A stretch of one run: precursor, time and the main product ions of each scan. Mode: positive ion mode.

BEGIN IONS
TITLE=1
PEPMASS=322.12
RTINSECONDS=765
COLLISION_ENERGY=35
158.03 5
176.06 10
193.08 100
194.07 7
233.11 5
304.11 6
END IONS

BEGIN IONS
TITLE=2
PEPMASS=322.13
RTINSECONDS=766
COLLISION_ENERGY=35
157.94 5
176.06 10
193.10 100
194.18 7
233.11 4
304.07 6
END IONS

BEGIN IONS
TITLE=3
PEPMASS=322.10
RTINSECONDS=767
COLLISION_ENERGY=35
157.99 4
176.10 12
193.03 100
194.13 8
233.13 5
304.17 5
END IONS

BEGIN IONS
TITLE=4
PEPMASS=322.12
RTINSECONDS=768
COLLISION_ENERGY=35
157.98 5
176.00 12
193.07 100
194.09 7
233.07 4
304.09 5
END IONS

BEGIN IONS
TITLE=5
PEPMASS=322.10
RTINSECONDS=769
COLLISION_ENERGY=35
158.06 7
175.08 4
176.04 9
193.08 100
194.16 7
233.04 5
304.12 5
END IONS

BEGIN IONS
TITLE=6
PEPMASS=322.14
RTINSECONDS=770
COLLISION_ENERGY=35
158.10 6
176.06 12
193.08 100
194.08 7
233.02 5
304.11 6
END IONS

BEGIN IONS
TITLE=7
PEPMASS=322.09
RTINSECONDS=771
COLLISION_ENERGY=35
158.12 6
176.07 12
193.09 100
194.19 7
233.15 4
304.13 5
END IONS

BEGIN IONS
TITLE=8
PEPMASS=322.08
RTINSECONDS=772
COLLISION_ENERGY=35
157.96 5
174.98 4
176.05 10
193.02 100
194.14 6
233.03 3
304.10 5
END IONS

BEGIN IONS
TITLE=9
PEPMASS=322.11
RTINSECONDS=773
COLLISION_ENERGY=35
157.99 6
176.02 11
193.09 100
194.19 6
233.05 4
304.12 6
END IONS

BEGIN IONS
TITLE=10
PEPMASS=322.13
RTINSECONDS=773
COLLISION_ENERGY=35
158.04 6
176.03 10
192.99 100
194.03 7
233.03 4
304.14 5
END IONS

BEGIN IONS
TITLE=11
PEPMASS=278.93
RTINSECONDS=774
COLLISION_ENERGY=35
86.12 5
132.05 79
148.04 100
END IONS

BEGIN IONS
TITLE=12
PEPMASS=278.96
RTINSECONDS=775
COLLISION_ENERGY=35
86.13 5
130.05 4
132.10 83
147.99 100
END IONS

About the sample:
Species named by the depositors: Lotus japonicus
MS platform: LTQ-FT (Thermo Fisher Scientific)
Run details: tissue: flower; ecotype: B-129; organism: Lotus japonicus
Title: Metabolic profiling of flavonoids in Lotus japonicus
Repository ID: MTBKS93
